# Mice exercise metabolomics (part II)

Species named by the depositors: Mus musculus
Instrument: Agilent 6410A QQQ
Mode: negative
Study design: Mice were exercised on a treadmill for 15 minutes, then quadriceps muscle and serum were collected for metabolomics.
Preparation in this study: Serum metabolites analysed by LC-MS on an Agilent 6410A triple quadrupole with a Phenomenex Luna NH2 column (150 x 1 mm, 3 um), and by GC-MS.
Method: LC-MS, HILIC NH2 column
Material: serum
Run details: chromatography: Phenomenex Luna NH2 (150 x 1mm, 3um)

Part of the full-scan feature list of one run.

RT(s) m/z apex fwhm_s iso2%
1638 259.822 9.1e2 16 -
1638 434.300 8.1e2 13 -
1639 272.889 1.1e3 11 -
1639 519.275 8.2e2 9 -
1639 313.914 7.8e2 25 -
1641 115.083 1.6e3 38 -
1642 255.831 2.4e3 8 -
1642 366.892 1.5e3 53 -
1643 268.908 1.1e3 40 -
1643 160.847 9.7e2 13 -
1643 331.105 7.7e2 15 -
1644 461.287 1.0e3 17 -
1644 365.897 8.7e2 19 -
1644 519.285 8.0e2 11 -
1645 263.060 1.5e3 23 -
1645 280.990 9.0e2 22 -
1646 330.925 2.2e3 24 -
1646 488.286 1.2e3 26 -
1646 470.260 1.1e3 33 -
1646 473.283 8.2e2 22 -
1647 221.849 1.2e3 16 -
1647 486.261 8.6e2 24 -
1647 195.911 8.5e2 26 -
1648 489.282 1.5e3 19 -
1648 290.914 9.6e2 36 -
1649 339.039 1.9e3 70 -
1649 503.281 1.6e3 36 -
1649 259.927 9.8e2 11 -
1649 529.285 8.0e2 14 -
1650 271.165 1.3e3 25 -
1650 195.043 9.1e2 9 -
1650 396.869 8.3e2 64 -
1650 230.990 8.0e2 7 -
1650 519.274 7.8e2 13 -
1651 299.824 1.4e3 15 -
1651 253.023 1.1e3 7 -
1651 330.978 1.0e3 20 -
1651 330.088 8.6e2 26 -
1651 329.101 8.5e2 18 -
1651 705.992 8.2e2 17 -
1652 287.917 2.4e3 31 -
1652 417.077 1.4e3 19 -
1652 311.915 1.1e3 28 -
1652 121.034 8.4e2 13 -
1652 449.292 8.3e2 21 -
1653 208.078 2.1e3 38 -
1653 637.351 8.6e2 25 -
1654 275.113 9.1e2 16 -
1654 352.865 8.4e2 20 -
1655 274.060 1.6e3 14 -
1655 463.281 8.1e2 9 -
1656 250.988 1.4e3 42 -
1656 233.049 1.0e3 33 -
1657 330.082 7.9e2 9 -
1658 274.056 1.6e3 13 -
1658 335.907 1.1e3 27 -
1658 380.981 8.3e2 18 -
1658 334.152 8.2e2 12 -
1659 287.918 2.5e3 51 -
1659 209.073 1.5e3 36 -
1659 327.027 1.2e3 16 -
1659 186.979 9.5e2 23 -
1659 505.279 8.7e2 33 -
1660 212.935 1.2e3 25 -
1660 221.852 1.1e3 14 -
1660 313.914 8.4e2 36 -
1661 280.989 9.6e2 14 -
1661 316.067 8.1e2 12 -
1661 444.250 7.7e2 13 -
1662 195.816 1.4e3 41 -
1662 326.033 1.1e3 26 -
1662 234.009 7.6e2 15 -
1663 272.889 1.4e3 16 -
1663 486.255 7.7e2 41 -
1664 494.972 8.1e2 25 -
1665 219.855 1.2e3 11 -
1665 331.112 8.2e2 9 -
1665 335.913 7.8e2 10 -
1666 192.075 1.2e3 69 -
1666 253.023 1.2e3 9 -
1666 259.929 8.2e2 14 -
1667 417.079 1.6e3 43 -
1667 488.290 8.3e2 13 -
1668 195.040 1.1e3 36 -
1668 444.981 8.4e2 30 -
1668 271.089 7.8e2 32 -
1669 211.937 9.4e2 8 -
1670 263.063 1.4e3 7 -
1670 121.035 1.0e3 31 -
1670 234.003 8.1e2 8 -
1670 274.884 7.6e2 7 -
1670 377.094 7.6e2 13 -
1671 196.909 1.4e3 36 -
1671 489.289 1.3e3 5 -
1671 327.023 1.1e3 17 -
1671 365.896 7.8e2 13 -
1672 221.849 8.7e2 20 -
1672 133.002 8.4e2 62 -
1672 116.936 7.7e2 9 -
1673 209.939 2.3e3 37 -
1673 265.152 1.9e3 22 -
1673 199.174 1.4e3 7 -
1673 280.991 1.1e3 27 -
1673 290.911 9.3e2 25 -
1673 350.864 8.1e2 21 -
1674 489.284 1.1e3 12 -
1674 326.031 1.0e3 25 -
1675 271.162 1.0e3 26 -
1676 332.923 8.7e2 9 -
1676 461.281 8.3e2 18 -
1677 256.242 1.4e3 47 -
1677 211.937 1.2e3 17 -
1678 268.161 7.6e2 20 -
1679 227.207 1.6e3 24 -
1679 272.893 1.2e3 5 -
1679 501.267 1.0e3 26 -
1679 460.244 8.7e2 12 -
1679 352.863 7.9e2 27 -
1680 157.131 2.6e3 5 -
1680 447.270 7.6e2 15 -
1681 214.921 1.4e3 17 -
1681 330.981 1.0e3 14 -
1681 230.994 9.6e2 40 -
1681 160.848 8.2e2 29 -
1681 259.927 7.9e2 15 -
1682 199.174 1.7e3 15 -
1682 275.110 9.8e2 12 -
1682 253.020 9.1e2 11 -
1683 136.897 8.5e2 21 -
1684 208.075 2.4e3 12 -
1684 143.113 1.9e3 79 -
1684 257.824 1.9e3 13 -
1684 173.962 1.7e3 15 -
1684 275.113 9.2e2 12 -
1684 444.248 7.9e2 9 -
1685 311.915 8.8e2 12 -
1686 263.062 1.6e3 23 -
1686 274.056 1.6e3 13 -
1687 364.892 2.4e3 15 -
1688 489.280 1.2e3 10 -
1688 329.100 9.6e2 26 -
1688 136.900 8.4e2 9 -
1688 529.294 7.7e2 14 -
1689 235.187 1.6e3 29 -
1689 332.919 1.1e3 12 -
1689 503.277 9.5e2 8 -
1689 257.927 8.3e2 8 -
1690 193.060 2.0e3 77 -
1690 134.898 2.0e3 20 -
1690 155.951 1.0e3 6 -
1691 186.978 8.5e2 25 -
1692 176.048 2.6e3 5 -
1692 330.086 9.1e2 19 -
1692 129.096 8.3e2 14 -
1696 470.261 9.1e2 40 -
1698 487.295 1.4e3 5 -
1698 276.066 7.7e2 12 -
1700 312.916 2.3e3 11 -
1700 274.062 1.2e3 11 -
1700 271.095 1.0e3 16 -
1701 331.113 8.9e2 13 -
1701 311.917 7.6e2 8 -
1702 1040.039 1.7e3 60 -
1702 1031.982 8.2e2 13 -
1703 982.996 2.5e3 128 -
1703 134.900 2.0e3 8 -
1703 174.960 1.6e3 73 -
1703 173.962 1.5e3 5 -
1703 155.955 1.1e3 8 -
1704 193.064 2.2e3 11 -
1704 171.145 2.2e3 10 -
1705 339.043 1.6e3 10 -
1706 59.021 1.1e3 19 -
1706 501.265 8.3e2 8 -
1707 396.873 8.2e2 13 -
1707 156.954 8.1e2 17 -
1708 234.007 9.8e2 18 -
1709 234.928 2.6e3 36 -
1709 214.918 1.2e3 12 -
1709 297.828 1.1e3 79 -
1709 268.906 8.5e2 17 -
1710 227.208 1.5e3 20 -
1710 256.243 1.3e3 28 -
1710 136.899 1.0e3 26 -
1710 212.936 9.2e2 16 -
1710 160.847 8.6e2 30 -
1711 253.020 8.6e2 12 -
1711 380.979 7.8e2 15 -
1712 329.102 1.1e3 10 -
1712 366.891 1.0e3 66 -
1712 196.910 1.0e3 16 -
1712 225.084 7.9e2 38 -
1713 336.903 2.4e3 63 -
1713 143.110 1.8e3 10 -
1713 311.913 9.5e2 26 -
1713 262.069 8.1e2 14 -
1714 199.174 1.5e3 63 -
1714 256.240 1.5e3 7 -
1714 345.095 1.3e3 66 -
1714 289.914 9.3e2 60 -
